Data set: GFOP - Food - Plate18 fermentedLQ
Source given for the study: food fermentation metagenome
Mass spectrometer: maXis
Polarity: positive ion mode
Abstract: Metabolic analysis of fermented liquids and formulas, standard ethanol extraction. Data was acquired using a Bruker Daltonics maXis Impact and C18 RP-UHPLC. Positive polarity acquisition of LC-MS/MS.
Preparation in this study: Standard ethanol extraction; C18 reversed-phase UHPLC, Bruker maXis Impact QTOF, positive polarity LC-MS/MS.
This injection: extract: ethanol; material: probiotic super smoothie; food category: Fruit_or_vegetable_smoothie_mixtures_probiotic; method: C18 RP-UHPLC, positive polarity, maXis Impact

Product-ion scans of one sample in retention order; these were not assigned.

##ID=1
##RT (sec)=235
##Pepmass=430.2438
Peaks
pk 216.1228 100.00;
pk 159.0647 33.03;
pk 303.0501 30.20;
pk 123.1158 16.48;
pk 217.1261 13.23;
pk 115.0406 11.80;
pk 102.0903 7.57;
pk 430.2394 5.21;
pk 242.1370 4.59;
pk 160.0687 4.06;
pk 202.1084 3.96;
pk 99.0454 3.83
//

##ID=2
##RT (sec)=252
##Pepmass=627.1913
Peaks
pk 624.0323 100.00;
pk 627.1884 31.62;
pk 625.0390 19.56;
pk 542.0045 7.71;
pk 623.0326 7.13;
pk 395.9679 4.59;
pk 567.1780 4.48
//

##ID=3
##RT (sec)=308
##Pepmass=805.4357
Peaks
pk 805.4340 100.00;
pk 644.0071 6.51;
pk 185.0417 4.51
//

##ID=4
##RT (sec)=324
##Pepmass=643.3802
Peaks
pk 643.3811 100.00
//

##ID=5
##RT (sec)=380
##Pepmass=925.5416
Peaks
pk 437.1942 100.00;
pk 438.1995 27.69;
pk 922.0099 15.87;
pk 439.2000 5.13;
pk 923.0082 4.64
//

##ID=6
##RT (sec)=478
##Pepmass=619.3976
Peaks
pk 540.0049 100.00;
pk 477.9905 37.35;
pk 558.0153 36.62;
pk 475.9946 22.73;
pk 393.9705 19.35;
pk 455.9868 18.53;
pk 415.9710 16.11;
pk 413.9767 12.83;
pk 331.9501 11.27;
pk 351.9589 8.23;
pk 541.0067 7.67;
pk 289.9429 7.08;
pk 457.9818 6.51;
pk 287.9464 5.16;
pk 353.9556 4.14;
pk 290.9282 4.00;
pk 395.9633 3.98;
pk 329.9564 3.91
//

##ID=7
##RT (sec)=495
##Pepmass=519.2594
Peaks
pk 519.2603 100.00;
pk 363.1719 10.75;
pk 307.1103 10.07;
pk 364.1781 5.63;
pk 251.0505 5.12;
pk 420.2387 4.10;
pk 419.2370 3.97
//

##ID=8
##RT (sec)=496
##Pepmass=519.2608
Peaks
pk 519.2618 100.00;
pk 363.1716 14.18;
pk 251.0475 9.61;
pk 307.1059 9.61;
pk 364.1741 6.59;
pk 420.2415 3.52
//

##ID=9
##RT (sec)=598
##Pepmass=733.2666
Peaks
pk 203.0560 100.00;
pk 409.2688 93.51;
pk 380.2471 87.55;
pk 467.3077 82.71;
pk 117.0920 81.10;
pk 435.2801 75.68;
pk 438.2853 73.54;
pk 415.9427 65.97;
pk 554.3663 64.84;
pk 184.0714 63.23;
pk 505.3327 62.70;
pk 525.3538 61.08;
pk 157.1012 59.47;
pk 496.3158 57.86;
pk 244.1668 56.74;
pk 525.8545 55.13;
pk 371.2441 53.52;
pk 583.8973 52.44
//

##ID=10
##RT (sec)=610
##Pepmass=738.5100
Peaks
pk 597.4877 100.00;
pk 738.5054 92.89;
pk 598.4933 40.66;
pk 563.5078 14.22;
pk 525.8532 13.22;
pk 554.8746 12.33;
pk 699.4688 12.24;
pk 583.8946 11.55;
pk 670.4529 11.55;
pk 525.3513 11.35;
pk 438.7881 9.97;
pk 438.2838 9.67;
pk 454.9616 9.08;
pk 601.5206 8.98;
pk 599.4903 8.49;
pk 496.8278 8.00;
pk 474.3159 7.80;
pk 612.4200 7.80
//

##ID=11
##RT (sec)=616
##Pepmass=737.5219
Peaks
pk 597.4877 100.00;
pk 554.3773 79.49;
pk 467.3112 78.27;
pk 496.3295 75.39;
pk 409.2679 72.56;
pk 438.2831 68.85;
pk 583.8923 62.70;
pk 641.4239 62.70;
pk 447.3007 62.30;
pk 525.3515 58.59;
pk 699.4821 54.10;
pk 473.9770 52.88;
pk 184.0746 44.26;
pk 525.8431 43.04;
pk 117.0889 41.80;
pk 493.9894 41.38;
pk 186.1205 40.58;
pk 438.7938 39.36
//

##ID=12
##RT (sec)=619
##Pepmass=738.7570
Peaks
pk 738.7569 100.00;
pk 467.3062 7.46;
pk 583.8998 6.77;
pk 175.1368 6.44;
pk 670.4467 6.19;
pk 525.3532 5.01;
pk 415.9373 4.94;
pk 438.7905 4.83;
pk 496.3308 4.76;
pk 117.0922 4.68;
pk 612.9246 4.65;
pk 583.3923 4.54;
pk 474.3236 4.50;
pk 447.2883 4.28;
pk 467.8096 4.24;
pk 525.8586 4.17;
pk 429.2780 3.95;
pk 389.2578 3.84
//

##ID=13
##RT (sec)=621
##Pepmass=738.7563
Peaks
pk 738.7582 100.00;
pk 409.2646 8.22;
pk 583.3926 7.47;
pk 641.9340 6.22;
pk 351.2266 6.14;
pk 597.4877 5.75;
pk 641.4270 5.75;
pk 438.2821 5.71;
pk 447.2955 5.00;
pk 467.3064 4.97;
pk 513.3433 4.93;
pk 409.7710 4.85;
pk 415.9426 4.61;
pk 612.4177 4.42;
pk 496.3339 4.30;
pk 670.4591 4.18;
pk 410.2719 4.14;
pk 505.3385 4.11
//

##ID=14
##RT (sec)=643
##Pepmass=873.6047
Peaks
pk 873.6038 100.00;
pk 190.9014 7.32;
pk 203.0520 7.17;
pk 575.4968 5.56;
pk 157.1145 4.31;
pk 186.1247 3.86;
pk 208.9139 3.81
//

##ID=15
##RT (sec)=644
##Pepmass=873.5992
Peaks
pk 873.6011 100.00;
pk 203.0543 10.71;
pk 575.5060 10.19;
pk 190.8989 8.02;
pk 186.1253 5.27;
pk 389.2532 4.68;
pk 795.5480 4.57;
pk 679.4575 4.51
//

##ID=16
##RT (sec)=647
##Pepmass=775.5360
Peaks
pk 775.5341 100.00;
pk 497.3075 11.70;
pk 738.7568 10.49;
pk 738.5108 10.27;
pk 519.2922 6.27;
pk 739.0068 5.64;
pk 739.2635 4.35;
pk 739.5089 4.07;
pk 520.2947 2.89
//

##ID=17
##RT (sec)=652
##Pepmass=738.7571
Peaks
pk 738.7571 100.00;
pk 612.4101 9.21;
pk 409.2661 8.89;
pk 496.3260 7.63;
pk 438.2871 7.20;
pk 554.3682 7.18;
pk 583.3973 6.00;
pk 467.3081 5.75;
pk 496.8334 5.51;
pk 699.4718 5.49;
pk 117.0926 5.38;
pk 525.3508 4.61;
pk 583.8952 4.59;
pk 670.4584 4.47;
pk 728.5005 4.44;
pk 380.2431 4.40;
pk 612.9105 4.40;
pk 641.9319 4.40
//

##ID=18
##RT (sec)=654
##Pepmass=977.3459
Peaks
pk 977.3473 100.00;
pk 612.4125 10.71;
pk 525.3524 10.02;
pk 583.3862 8.61;
pk 175.1346 7.99;
pk 554.3741 7.95;
pk 117.0909 7.62;
pk 728.4915 6.72;
pk 641.4350 6.25;
pk 438.2900 5.77;
pk 409.2607 5.59;
pk 583.8940 5.34;
pk 467.3085 5.30;
pk 115.0748 5.08;
pk 613.4206 4.97;
pk 496.8348 4.94;
pk 496.3170 4.90;
pk 816.0569 4.79
//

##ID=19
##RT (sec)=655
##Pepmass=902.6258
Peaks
pk 902.6240 100.00;
pk 621.4349 5.58;
pk 389.2529 3.88;
pk 157.1224 3.55;
pk 447.2891 3.51;
pk 117.0911 3.41;
pk 679.4625 3.26;
pk 563.3719 3.04;
pk 177.1200 2.75
//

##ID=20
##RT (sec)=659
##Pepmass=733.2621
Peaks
pk 409.2647 100.00;
pk 583.3940 83.89;
pk 438.2884 81.84;
pk 415.9391 81.40;
pk 496.3322 78.81;
pk 467.3091 77.20;
pk 554.3755 74.17;
pk 525.3502 72.27;
pk 380.2448 70.56;
pk 233.1752 67.63;
pk 525.8540 60.74;
pk 473.9794 59.77;
pk 175.1338 58.69;
pk 435.2889 56.98;
pk 474.3137 56.35;
pk 117.0911 55.08;
pk 512.6770 53.32;
pk 438.7891 52.49
//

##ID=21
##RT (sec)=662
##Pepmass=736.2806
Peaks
pk 415.9386 100.00;
pk 496.3284 96.92;
pk 473.9837 95.41;
pk 409.2646 95.21;
pk 380.2459 91.16;
pk 612.4166 88.33;
pk 467.3094 84.18;
pk 583.3920 81.74;
pk 525.3497 81.10;
pk 554.3723 75.34;
pk 612.9140 73.10;
pk 641.4328 72.27;
pk 435.2842 69.19;
pk 525.8488 63.04;
pk 454.9709 61.87;
pk 438.2896 59.42;
pk 554.8717 59.42;
pk 493.3277 59.28
//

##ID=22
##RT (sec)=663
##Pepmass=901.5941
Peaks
pk 901.5985 100.00;
pk 200.1272 5.24;
pk 99.0823 5.08;
pk 591.3666 5.04;
pk 899.6221 4.64;
pk 765.4952 4.44;
pk 203.0527 3.92;
pk 879.0833 3.68;
pk 475.2885 3.48;
pk 707.4547 3.48;
pk 533.3306 3.04
//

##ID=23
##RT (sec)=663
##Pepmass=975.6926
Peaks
pk 554.3715 100.00;
pk 583.3885 80.66;
pk 496.3348 74.80;
pk 467.3073 68.55;
pk 409.2702 55.32;
pk 525.3533 52.64;
pk 438.2884 51.51;
pk 612.4175 50.93;
pk 467.8084 50.59;
pk 215.1438 49.24;
pk 157.1219 49.05;
pk 670.9568 48.49;
pk 87.0446 46.97;
pk 175.1318 42.43;
pk 641.4357 41.85;
pk 233.1728 40.16;
pk 641.9383 39.40;
pk 496.8329 38.82
//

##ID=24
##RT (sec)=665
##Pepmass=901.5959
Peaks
pk 901.5970 100.00;
pk 707.4579 5.12;
pk 157.1213 4.57;
pk 533.3270 3.96;
pk 765.4940 3.74;
pk 591.3793 3.55;
pk 190.9037 3.50
//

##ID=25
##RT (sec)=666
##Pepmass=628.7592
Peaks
pk 628.7586 100.00;
pk 190.8999 5.60;
pk 447.2938 5.23
//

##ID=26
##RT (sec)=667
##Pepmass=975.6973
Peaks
pk 583.3933 100.00;
pk 496.3302 96.09;
pk 467.3072 89.45;
pk 670.4590 81.45;
pk 612.4135 79.83;
pk 438.2906 77.98;
pk 612.9182 70.65;
pk 641.4385 68.12;
pk 641.9356 65.38;
pk 525.8499 55.71;
pk 215.1442 54.15;
pk 554.3710 49.78;
pk 699.9784 48.17;
pk 583.8970 47.92;
pk 699.4800 47.24;
pk 554.8677 47.02;
pk 969.6782 46.78;
pk 525.3491 44.95
//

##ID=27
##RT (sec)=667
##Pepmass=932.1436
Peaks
pk 932.1434 100.00;
pk 930.6157 9.68;
pk 679.4722 3.34;
pk 563.3654 3.24;
pk 99.0796 3.21;
pk 505.3362 3.08;
pk 737.4935 3.04;
pk 796.5546 2.56;
pk 235.1600 2.46
//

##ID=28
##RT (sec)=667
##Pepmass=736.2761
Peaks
pk 496.3298 100.00;
pk 409.2688 95.17;
pk 438.2870 82.67;
pk 554.3718 78.17;
pk 612.4136 73.63;
pk 474.3162 72.90;
pk 380.2452 71.19;
pk 473.9802 69.53;
pk 435.2867 68.31;
pk 467.3095 60.89;
pk 670.4565 57.32;
pk 641.4286 55.37;
pk 415.9384 52.34;
pk 512.6740 51.95;
pk 416.2728 51.90;
pk 583.3887 51.61;
pk 454.9679 50.10;
pk 438.7886 43.19
//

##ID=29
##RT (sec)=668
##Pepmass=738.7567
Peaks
pk 738.7565 100.00;
pk 525.3550 6.73;
pk 467.3080 6.20;
pk 409.2643 5.85;
pk 438.2882 5.64;
pk 496.3318 5.47;
pk 583.3934 5.40;
pk 554.3743 5.33;
pk 612.4150 5.12;
pk 583.8950 4.66;
pk 467.8121 4.40;
pk 496.8322 4.20;
pk 641.4338 4.09;
pk 699.4750 4.02;
pk 670.4594 3.73;
pk 554.8764 3.42;
pk 380.2516 3.32;
pk 699.9786 3.24
//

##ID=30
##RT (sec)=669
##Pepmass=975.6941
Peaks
pk 525.3492 100.00;
pk 496.3303 98.63;
pk 554.3726 84.28;
pk 467.3052 83.59;
pk 699.4774 82.23;
pk 496.8333 79.93;
pk 583.3901 78.56;
pk 728.4985 75.39;
pk 641.4338 66.99;
pk 670.4528 64.26;
pk 670.9619 63.09;
pk 175.1338 58.54;
pk 728.9979 55.13;
pk 554.8806 53.52;
pk 409.7707 52.39;
pk 699.9753 50.10;
pk 117.0900 47.61;
pk 641.9402 46.70
//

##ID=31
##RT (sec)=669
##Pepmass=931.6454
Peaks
pk 931.6390 100.00;
pk 621.4173 5.24;
pk 215.1452 3.31;
pk 506.3432 3.09;
pk 563.3781 3.06;
pk 389.2550 2.99;
pk 505.3348 2.59;
pk 248.8630 2.46;
pk 637.4758 2.43;
pk 853.5739 2.43;
pk 795.5488 2.37
//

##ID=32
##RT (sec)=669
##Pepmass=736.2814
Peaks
pk 409.2664 100.00;
pk 435.2853 77.15;
pk 438.2855 72.22;
pk 525.3475 69.87;
pk 467.3067 62.60;
pk 496.3350 61.47;
pk 554.3717 58.20;
pk 380.2453 55.76;
pk 493.3263 55.13;
pk 583.3887 54.79;
pk 670.4528 52.34;
pk 454.9686 51.03;
pk 415.9392 50.20;
pk 473.9803 47.39;
pk 641.4371 46.00;
pk 612.4146 45.07;
pk 525.8562 44.53;
pk 670.9566 44.12
//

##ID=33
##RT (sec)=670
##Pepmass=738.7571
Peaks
pk 738.7560 100.00;
pk 641.4373 7.26;
pk 467.3102 6.94;
pk 583.3917 6.56;
pk 496.3315 6.52;
pk 554.3724 5.98;
pk 525.3535 5.86;
pk 438.2867 5.64;
pk 409.2679 5.17;
pk 612.4140 4.05;
pk 670.4557 4.01;
pk 525.8506 3.95;
pk 554.8742 3.83;
pk 380.2468 3.82;
pk 583.8956 3.34;
pk 641.9353 3.15;
pk 496.8308 3.14;
pk 409.7684 3.04
//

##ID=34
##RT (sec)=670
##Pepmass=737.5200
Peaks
pk 583.3928 100.00;
pk 467.3085 77.98;
pk 380.2488 75.20;
pk 554.3723 72.95;
pk 496.3278 70.07;
pk 409.2647 67.82;
pk 525.3497 62.94;
pk 438.7910 60.60;
pk 699.4755 60.25;
pk 438.2888 58.74;
pk 612.9162 56.88;
pk 641.4344 55.22;
pk 496.8339 53.03;
pk 670.4531 46.63;
pk 670.9586 46.51;
pk 641.9332 46.04;
pk 409.7635 45.80;
pk 525.8591 45.46
//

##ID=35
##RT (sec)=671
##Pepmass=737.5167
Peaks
pk 409.2686 100.00;
pk 525.3508 78.08;
pk 467.3124 77.39;
pk 496.3284 77.39;
pk 583.3922 75.78;
pk 438.2904 67.87;
pk 380.2445 66.89;
pk 554.3746 66.16;
pk 641.4330 61.62;
pk 699.4743 54.05;
pk 583.8962 53.66;
pk 612.4151 50.83;
pk 525.8557 47.73;
pk 670.9608 47.27;
pk 670.4528 46.68;
pk 554.8746 46.61;
pk 612.9133 43.02;
pk 496.8289 41.41
//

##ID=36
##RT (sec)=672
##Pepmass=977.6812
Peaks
pk 977.6802 100.00;
pk 612.4158 7.72;
pk 525.3494 7.51;
pk 467.3055 7.09;
pk 670.4481 6.51;
pk 583.3867 6.44;
pk 554.3708 5.96;
pk 612.9172 5.93;
pk 438.2869 5.43;
pk 699.4753 5.11;
pk 496.3266 5.09;
pk 641.4249 4.74;
pk 467.8117 4.69;
pk 380.2442 4.13;
pk 728.4971 3.96;
pk 969.6638 3.79;
pk 244.1659 3.74;
pk 99.0811 3.72
//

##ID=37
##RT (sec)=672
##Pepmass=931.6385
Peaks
pk 931.6324 100.00;
pk 533.3182 5.07;
pk 929.1362 4.28;
pk 649.4111 3.46;
pk 928.6367 3.43;
pk 206.1380 3.32;
pk 707.4548 3.10;
pk 928.1458 2.96;
pk 591.3684 2.86
//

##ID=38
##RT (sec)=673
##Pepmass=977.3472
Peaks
pk 977.3442 100.00;
pk 554.3717 10.27;
pk 525.3528 8.56;
pk 496.3324 7.39;
pk 583.3955 6.54;
pk 612.4113 5.33;
pk 467.3117 4.77;
pk 612.9171 4.72;
pk 670.4564 4.53;
pk 409.2646 4.25;
pk 438.2864 4.17;
pk 641.4359 4.17;
pk 554.8754 4.11;
pk 641.9346 3.81;
pk 175.1340 3.75;
pk 525.8485 3.51;
pk 728.5019 3.49;
pk 215.1407 3.23
//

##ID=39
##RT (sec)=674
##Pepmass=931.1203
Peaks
pk 931.1182 100.00;
pk 533.3246 4.14;
pk 117.0946 3.26;
pk 928.6334 3.18;
pk 707.4536 3.07;
pk 881.5903 2.99;
pk 823.5398 2.91;
pk 649.4107 2.60;
pk 928.1374 2.55;
pk 765.4961 2.49;
pk 824.5350 2.47;
pk 475.2886 2.30;
pk 592.3769 2.30;
pk 417.2508 2.22;
pk 929.1507 2.14
//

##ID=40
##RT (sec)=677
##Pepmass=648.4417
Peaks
pk 648.4412 100.00;
pk 645.5452 20.50;
pk 645.5025 4.57
//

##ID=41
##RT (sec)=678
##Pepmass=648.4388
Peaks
pk 648.4415 100.00;
pk 645.5366 4.95;
pk 646.5388 4.95;
pk 380.2509 3.68;
pk 621.4071 3.39
//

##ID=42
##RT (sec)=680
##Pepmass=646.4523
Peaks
pk 389.2503 100.00;
pk 409.2576 49.36
//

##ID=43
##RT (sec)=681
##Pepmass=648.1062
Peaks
pk 648.1065 100.00;
pk 645.5281 3.18;
pk 409.2708 2.50;
pk 447.2943 2.45;
pk 448.2972 2.34;
pk 380.2471 2.32;
pk 563.3703 1.81
//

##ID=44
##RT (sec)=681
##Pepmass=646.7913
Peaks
pk 447.2921 100.00;
pk 389.2508 90.04;
pk 475.2841 68.41;
pk 563.3717 64.31;
pk 438.2894 62.55;
pk 505.3416 48.54
//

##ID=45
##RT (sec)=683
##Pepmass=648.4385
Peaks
pk 648.4410 100.00;
pk 621.4208 3.23;
pk 505.3331 2.93;
pk 389.2516 2.68;
pk 645.5414 2.21;
pk 438.2995 1.94
//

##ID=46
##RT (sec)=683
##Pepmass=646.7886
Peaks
pk 438.2934 100.00;
pk 505.3432 89.20;
pk 351.2265 81.66;
pk 409.7657 79.17;
pk 467.3073 76.68;
pk 389.2459 75.02;
pk 117.0924 71.69
//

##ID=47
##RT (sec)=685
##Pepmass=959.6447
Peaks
pk 959.6412 100.00;
pk 957.6662 8.52;
pk 157.1233 5.90;
pk 533.3281 5.41;
pk 957.1609 5.13;
pk 823.5410 4.76;
pk 898.7068 4.76;
pk 117.0905 4.73;
pk 115.0763 4.36;
pk 679.4600 4.26;
pk 897.6972 4.02;
pk 881.5530 3.55;
pk 955.6240 3.55;
pk 175.1332 3.40;
pk 87.0461 3.09;
pk 137.1056 3.09;
pk 505.3344 3.03;
pk 956.6321 3.00
//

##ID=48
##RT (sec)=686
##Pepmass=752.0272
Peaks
pk 739.0087 100.00;
pk 738.7561 88.82;
pk 739.2584 58.30;
pk 738.5049 50.73;
pk 409.2671 42.97;
pk 467.3111 34.67;
pk 583.3977 26.17;
pk 612.4178 25.44;
pk 525.3423 22.92;
pk 532.3595 22.56;
pk 739.7562 22.20;
pk 438.2821 21.66;
pk 641.9370 21.48;
pk 641.4399 20.03;
pk 738.6391 19.86;
pk 583.8893 18.59;
pk 512.6776 18.05;
pk 244.1687 17.87
//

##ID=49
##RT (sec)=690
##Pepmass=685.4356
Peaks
pk 685.4371 100.00;
pk 300.2925 5.36;
pk 683.4412 4.62;
pk 282.2795 4.51
//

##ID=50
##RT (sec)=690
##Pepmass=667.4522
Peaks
pk 667.4533 100.00;
pk 438.2876 7.10;
pk 311.2963 7.02;
pk 665.4479 6.88;
pk 622.0214 6.19;
pk 496.2571 5.74
//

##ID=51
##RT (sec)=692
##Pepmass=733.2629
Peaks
pk 583.3909 100.00;
pk 467.3076 81.69;
pk 380.2462 72.36;
pk 415.9432 68.80;
pk 525.3505 67.97;
pk 409.2663 67.77;
pk 554.3732 61.87;
pk 496.3310 61.23;
pk 438.2892 60.50;
pk 612.4170 59.08;
pk 641.4304 57.71;
pk 467.8090 57.62;
pk 447.2919 49.85;
pk 474.3140 45.83;
pk 351.2271 44.82;
pk 435.2908 44.38;
pk 612.9152 43.46;
pk 512.6763 43.29
//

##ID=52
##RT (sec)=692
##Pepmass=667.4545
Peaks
pk 667.4537 100.00;
pk 203.0516 3.96;
pk 524.3361 3.81
//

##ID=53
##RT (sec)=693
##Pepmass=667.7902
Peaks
pk 667.7873 100.00;
pk 496.3325 2.85;
pk 621.4225 2.67
//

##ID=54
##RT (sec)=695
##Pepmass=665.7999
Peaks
pk 409.2635 100.00;
pk 389.2547 98.73;
pk 438.2841 93.02;
pk 273.1805 92.38;
pk 467.3118 77.20;
pk 551.3371 70.90;
pk 496.8433 68.36;
pk 525.3491 68.36;
pk 467.7982 59.47;
pk 371.2418 58.84;
pk 545.3616 58.25;
pk 496.3238 55.08;
pk 423.2616 54.44;
pk 651.7756 50.00;
pk 510.3310 48.73;
pk 621.4380 48.73;
pk 495.2678 48.10;
pk 622.0355 48.10
//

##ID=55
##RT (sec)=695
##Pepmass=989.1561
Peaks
pk 989.1598 100.00;
pk 99.0795 5.35;
pk 853.5897 3.98;
pk 649.4124 3.87;
pk 467.3125 3.72;
pk 307.2647 3.64;
pk 496.3337 3.61;
pk 157.1216 3.42;
pk 447.2870 3.42;
pk 823.5446 3.42;
pk 229.1442 3.38;
pk 591.3679 3.35;
pk 766.5054 3.31;
pk 612.9193 3.27;
pk 795.5381 3.20;
pk 525.8423 3.16;
pk 707.4576 3.16;
pk 986.6911 3.16
//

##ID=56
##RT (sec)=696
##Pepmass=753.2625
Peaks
pk 753.2660 100.00;
pk 738.7562 20.67;
pk 739.0098 17.61;
pk 738.4983 15.93;
pk 639.4966 10.76;
pk 739.2519 10.00;
pk 739.5186 9.03;
pk 525.3560 8.55;
pk 613.4756 7.40;
pk 467.3056 6.35;
pk 554.8671 5.62;
pk 496.3297 5.53;
pk 583.3879 5.20;
pk 438.2974 4.93;
pk 670.4557 4.86;
pk 612.9119 4.75;
pk 641.9340 4.14;
pk 496.8274 4.08
//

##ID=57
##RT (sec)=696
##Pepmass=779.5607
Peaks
pk 779.5637 100.00;
pk 739.0081 32.57;
pk 738.7535 32.08;
pk 613.4795 31.96;
pk 738.5067 29.57;
pk 739.2599 14.31;
pk 523.3258 10.41;
pk 614.4813 7.40;
pk 739.5090 6.48;
pk 739.7598 5.87;
pk 639.5007 5.65;
pk 339.2941 4.58;
pk 497.3081 4.58;
pk 640.5079 4.16
//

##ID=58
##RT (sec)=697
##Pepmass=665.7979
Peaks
pk 554.3727 100.00;
pk 438.2817 84.28;
pk 649.4153 82.86;
pk 663.4659 70.02;
pk 487.3285 65.72;
pk 563.3713 60.69;
pk 417.2423 60.01;
pk 525.8625 60.01;
pk 447.2920 59.28;
pk 651.7653 56.45;
pk 505.3492 55.71
//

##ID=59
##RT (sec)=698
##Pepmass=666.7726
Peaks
pk 666.7676 100.00;
pk 651.7640 9.95;
pk 380.2478 9.79;
pk 409.2657 9.63;
pk 438.2877 7.32;
pk 563.3746 7.17;
pk 496.3250 7.09;
pk 409.7709 6.94;
pk 438.7913 6.86;
pk 447.2854 6.86;
pk 652.1098 6.71;
pk 467.8113 6.63;
pk 495.2675 6.63;
pk 564.3845 6.47;
pk 80.9470 6.01
//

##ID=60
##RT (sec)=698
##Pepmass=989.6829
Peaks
pk 989.6768 100.00;
pk 505.3369 4.00;
pk 475.2863 3.63;
pk 699.9855 3.52;
pk 417.2472 3.49;
pk 496.3296 3.34;
pk 533.3346 3.23;
pk 117.0937 3.03;
pk 177.1108 3.00;
pk 649.4214 2.86;
pk 175.1342 2.75;
pk 854.5952 2.75;
pk 986.6812 2.66;
pk 563.3808 2.61;
pk 670.4540 2.61;
pk 823.5129 2.55;
pk 200.1225 2.49;
pk 640.4939 2.41
//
